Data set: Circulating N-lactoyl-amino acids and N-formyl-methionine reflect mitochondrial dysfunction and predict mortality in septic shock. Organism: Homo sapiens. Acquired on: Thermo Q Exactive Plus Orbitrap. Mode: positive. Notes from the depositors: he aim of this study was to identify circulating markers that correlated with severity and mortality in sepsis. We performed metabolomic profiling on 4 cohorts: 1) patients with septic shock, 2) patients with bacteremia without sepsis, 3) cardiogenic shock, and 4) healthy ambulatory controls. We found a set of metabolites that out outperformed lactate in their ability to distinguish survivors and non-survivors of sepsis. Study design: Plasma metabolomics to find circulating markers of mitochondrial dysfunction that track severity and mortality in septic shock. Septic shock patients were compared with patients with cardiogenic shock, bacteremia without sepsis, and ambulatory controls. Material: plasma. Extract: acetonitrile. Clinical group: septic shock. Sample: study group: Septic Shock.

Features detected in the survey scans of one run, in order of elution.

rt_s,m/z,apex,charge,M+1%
374,169.980,2.5e5,-,-
374,524.953,2.5e5,-,-
374,360.946,2.4e5,-,-
374,269.987,2.2e5,-,-
374,600.019,2.2e5,-,-
374,833.901,2.1e5,-,-
374,71.658,2.0e5,-,-
374,94.065,1.9e5,-,-
375,586.891,1.1e6,-,-
375,438.916,1.0e6,-,-
375,481.428,4.9e5,-,-
375,522.430,4.9e5,-,-
375,684.925,4.3e5,-,-
375,520.945,3.1e5,-,-
375,451.906,2.7e5,-,-
375,680.874,2.7e5,-,-
375,481.915,2.6e5,-,-
375,766.928,2.2e5,-,-
375,803.879,2.2e5,-,-
377,225.035,1.7e6,-,-
377,285.056,9.9e5,-,-
377,318.900,9.4e5,-,-
377,356.913,8.1e5,-,-
377,422.885,8.0e5,-,-
377,340.882,6.3e5,-,-
377,296.918,5.7e5,-,-
377,400.903,5.1e5,-,-
377,140.068,4.6e5,-,-
377,78.956,1.8e5,-,-
378,192.074,1.4e6,-,-
378,464.996,1.2e6,1,17
378,146.118,1.0e6,-,-
378,463.016,9.8e5,1,23
378,486.977,7.7e5,-,-
378,561.076,5.3e5,-,-
378,503.009,4.4e5,-,-
378,387.087,3.1e5,-,-
378,548.978,3.0e5,-,-
378,568.980,2.3e5,-,-
378,265.116,1.6e5,-,-
378,136.048,1.5e5,-,-
378,546.998,1.3e5,-,-
379,244.079,1.6e6,-,-
379,695.073,1.2e6,1,42
379,443.014,1.1e6,1,24
379,360.150,9.3e5,1,12
379,343.124,8.2e5,-,-
379,539.095,7.6e5,-,-
379,717.055,7.0e5,1,61
379,441.034,5.8e5,1,26
379,325.113,5.6e5,-,-
379,349.018,5.3e5,-,-
379,163.060,5.0e5,-,-
379,155.043,4.7e5,-,-
379,222.080,3.6e5,-,-
379,261.145,3.3e5,-,-
379,145.050,3.0e5,-,-
379,85.028,2.6e5,-,-
379,371.000,2.3e5,-,-
379,375.005,2.3e5,-,-
379,229.155,2.1e5,-,-
379,109.060,2.1e5,-,-
379,171.090,1.9e5,-,-
379,396.987,1.5e5,-,-
379,97.029,1.5e5,-,-
379,173.092,1.5e5,-,-
379,363.090,1.3e5,-,-
379,552.191,1.3e5,-,-
379,282.106,1.3e5,-,-
379,127.039,1.2e5,-,-
379,367.991,1.1e5,-,-
380,176.103,1.5e6,1,7
380,159.077,1.0e6,-,-
380,86.096,6.5e5,-,-
380,84.044,6.1e5,-,-
380,288.119,5.1e5,-,-
380,217.155,4.2e5,-,-
380,148.061,3.9e5,-,-
380,227.064,3.9e5,-,-
380,165.051,3.0e5,-,-
380,189.087,3.0e5,-,-
380,353.023,2.9e5,-,-
380,346.009,2.8e5,-,-
380,331.111,2.4e5,-,-
380,383.076,2.2e5,-,-
380,159.113,2.2e5,-,-
380,260.074,2.1e5,-,-
380,262.081,2.0e5,-,-
380,740.039,1.9e5,1,75
380,133.061,1.8e5,-,-
380,285.069,1.7e5,-,-
380,78.765,1.7e5,-,-
380,143.082,1.4e5,-,-
380,263.056,1.4e5,-,-
380,120.066,1.4e5,-,-
380,95.060,1.4e5,-,-
380,260.124,1.3e5,-,-
380,261.077,1.3e5,-,-
380,258.110,1.2e5,-,-
380,318.130,1.1e5,-,-
